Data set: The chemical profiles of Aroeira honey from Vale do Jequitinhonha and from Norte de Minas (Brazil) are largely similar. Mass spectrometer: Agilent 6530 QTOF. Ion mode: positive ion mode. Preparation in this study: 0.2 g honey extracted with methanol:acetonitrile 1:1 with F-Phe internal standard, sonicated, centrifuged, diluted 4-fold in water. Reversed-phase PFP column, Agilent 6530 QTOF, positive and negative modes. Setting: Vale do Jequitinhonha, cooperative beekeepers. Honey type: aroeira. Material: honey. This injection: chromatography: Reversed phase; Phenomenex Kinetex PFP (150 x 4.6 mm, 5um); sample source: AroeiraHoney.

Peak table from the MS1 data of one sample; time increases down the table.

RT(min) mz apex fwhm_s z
7.81 247.110 3.8e3 5 1
7.81 166.960 1.4e3 13 -
7.82 262.134 2.7e3 11 -
7.82 308.170 2.1e3 8 -
7.82 264.125 1.5e3 5 -
7.82 140.958 1.2e3 18 -
7.83 120.954 1.8e3 4 -
7.83 338.142 1.4e3 12 -
7.83 441.802 1.3e3 45 -
7.84 265.025 1.7e3 33 -
7.84 186.151 1.3e3 4 -
7.84 257.094 1.2e3 4 -
7.86 233.135 1.0e3 12 -
7.87 105.034 1.4e3 9 -
7.87 131.069 1.1e3 6 -
7.88 127.071 1.3e3 4 -
7.88 382.146 1.1e3 5 -
7.88 216.980 1.1e3 13 -
7.88 363.117 1.5e3 18 -
7.88 175.086 1.4e3 6 -
7.88 301.192 1.4e3 8 -
7.88 123.115 1.3e3 9 -
7.88 166.958 9.6e2 4 -
7.89 391.284 1.3e3 17 -
7.89 244.097 1.2e3 7 -
7.89 342.142 1.2e3 4 -
7.89 194.118 1.1e3 31 -
7.89 126.949 1.1e3 16 -
7.89 192.104 1.1e3 4 -
7.89 943.991 9.7e2 7 -
7.90 923.013 3.2e3 124 1
7.90 108.081 1.3e3 3 -
7.91 146.061 1.8e3 6 -
7.92 275.109 2.2e3 11 -
7.92 138.964 1.2e3 11 -
7.92 391.289 1.2e3 6 -
7.92 255.269 1.1e3 15 -
7.92 175.919 1.0e3 30 -
7.93 244.943 2.2e3 6 -
7.93 225.110 1.7e3 9 -
